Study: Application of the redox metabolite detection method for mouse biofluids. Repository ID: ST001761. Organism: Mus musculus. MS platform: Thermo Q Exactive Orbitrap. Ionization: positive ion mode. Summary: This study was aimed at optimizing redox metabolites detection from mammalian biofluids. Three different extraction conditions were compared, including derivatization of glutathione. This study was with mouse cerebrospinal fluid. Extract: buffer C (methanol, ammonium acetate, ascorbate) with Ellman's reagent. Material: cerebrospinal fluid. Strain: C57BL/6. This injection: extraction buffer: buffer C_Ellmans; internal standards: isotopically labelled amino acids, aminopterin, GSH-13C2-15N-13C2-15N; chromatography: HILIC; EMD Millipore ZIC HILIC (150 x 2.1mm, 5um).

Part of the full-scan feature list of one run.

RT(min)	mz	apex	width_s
7.03	248.076	3.1e4	26
7.03	197.053	3.0e4	9
7.03	112.039	3.0e4	66
7.03	131.118	2.8e4	39
7.03	278.268	2.7e4	41
7.03	127.050	2.7e4	24
7.03	372.319	2.5e4	15
7.03	166.144	2.1e4	9
7.06	72.081	8.6e4	21
7.06	128.071	2.6e4	41
7.06	236.113	2.4e4	29
7.06	416.214	2.4e4	18
7.06	144.175	2.3e4	14
7.06	156.102	2.2e4	27
7.08	128.953	8.4e4	62
7.08	226.097	2.4e4	26
7.11	126.055	3.9e4	97
7.11	358.201	3.3e4	89
7.11	239.128	1.9e4	12
7.13	322.295	6.8e4	185
7.13	243.965	6.5e4	66
7.13	374.062	5.6e4	126
7.13	196.980	5.2e4	26
7.13	123.097	4.5e4	18
7.13	228.050	3.0e4	12
7.13	273.253	2.8e4	11
7.13	229.081	2.7e4	9
7.13	169.086	2.2e4	15
7.16	115.123	1.1e5	80
7.16	193.008	3.9e4	74
7.16	306.080	3.8e4	24
7.16	284.331	3.0e4	24
7.16	173.119	2.6e4	11
7.16	167.081	2.5e4	35
7.16	322.258	2.4e4	57
7.16	118.050	2.4e4	11
7.16	288.253	2.2e4	15
7.18	270.217	3.2e4	59
7.23	284.098	8.6e4	21
7.23	194.102	2.7e4	12
